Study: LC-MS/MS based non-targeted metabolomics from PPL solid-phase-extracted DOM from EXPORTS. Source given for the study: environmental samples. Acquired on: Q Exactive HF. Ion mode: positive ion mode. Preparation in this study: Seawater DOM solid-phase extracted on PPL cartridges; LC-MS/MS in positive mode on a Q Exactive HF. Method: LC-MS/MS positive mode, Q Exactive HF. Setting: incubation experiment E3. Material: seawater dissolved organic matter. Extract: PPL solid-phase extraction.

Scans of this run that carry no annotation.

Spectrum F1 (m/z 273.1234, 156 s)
strong (>30%): 273.122
medium (5-30%): 100.076 114.091 143.085 157.101 159.080 167.070 171.080 171.116 185.095 186.090 199.076 199.111 209.097 213.054 213.091 224.128 227.107 228.102 231.111 241.155 255.109

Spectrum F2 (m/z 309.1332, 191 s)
strong (>30%): 105.070 119.086 124.076 145.101 147.081 157.101 159.080 161.060 161.096 173.096 175.076 175.112 181.131 189.091 203.069 203.106 217.085 217.122 245.118 263.092 263.133 291.131

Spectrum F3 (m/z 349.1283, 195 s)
strong (>30%): 122.061 143.086 157.101 159.081 171.117 173.097 185.096 187.076 197.096 201.091 215.106 219.064 225.092 229.085 229.123 239.106 243.100 257.118 285.114 289.114 303.125 331.122

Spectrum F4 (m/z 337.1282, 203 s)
strong (>30%): 109.065 145.101 147.081 157.101 159.081 159.117 173.097 175.076 185.097 187.112 189.090 199.112 203.107 213.091 217.086 227.107 231.100 245.118 255.101 273.113 291.126 319.119

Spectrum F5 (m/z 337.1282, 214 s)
strong (>30%): 143.086 145.101 157.102 159.080 173.096 175.076 175.112 185.096 187.112 189.091 199.112 201.128 203.105 213.091 217.085 227.107 231.100 245.125 259.098 273.114 291.129 319.120

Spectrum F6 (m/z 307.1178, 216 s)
strong (>30%): 105.070 119.085 131.086 135.080 143.086 145.101 157.102 159.080 159.117 171.116 173.096 187.112 201.091 201.127 215.107 219.100 229.086 243.102 247.100 261.114 275.139 289.111

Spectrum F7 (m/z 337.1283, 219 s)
strong (>30%): 145.101 157.102 159.080 159.117 161.096 173.096 175.075 185.096 187.111 189.091 199.111 203.106 213.091 217.086 227.107 231.101 245.117 273.112 277.113 291.125 301.107 319.120

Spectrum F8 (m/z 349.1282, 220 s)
strong (>30%): 157.101 159.081 173.096 185.097 187.111 199.112 201.092 213.127 215.106 229.122 243.103 257.118 285.113 303.124 331.119 349.133
medium (5-30%): 143.086 171.117 211.112 225.091 229.087 271.098

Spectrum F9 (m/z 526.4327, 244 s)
strong (>30%): 100.113 209.165 210.149 435.333 453.344
medium (5-30%): 182.154 226.191 326.280 336.228
weak (<5%): 55.055 83.086 111.045 117.138 127.087 128.071 139.087 140.071 227.175 228.160 308.269 335.243 417.322

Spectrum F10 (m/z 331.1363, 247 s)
strong (>30%): 331.134
medium (5-30%): 74.097 157.100 169.101 183.117 197.097 197.133 199.111 211.112 213.127 215.105 225.091 225.128 239.107 241.121 243.102 257.116 271.098 271.132 285.112 285.148 313.108

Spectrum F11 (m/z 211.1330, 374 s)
strong (>30%): 123.081 151.112 153.091 211.131
medium (5-30%): 69.070 71.050 81.071 95.086 105.070 107.086 109.065 111.044 119.086 123.117 125.096 133.101 147.117 165.128 169.101 175.112 183.117 193.123

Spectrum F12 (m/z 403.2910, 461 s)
strong (>30%): 74.097
medium (5-30%): 217.266 226.217 303.329
weak (<5%): 57.070 83.086 107.086 119.086 121.102 133.101 135.080 147.186 149.096 169.102 173.097 183.162 211.112 223.149 227.143 287.206 343.189 357.207
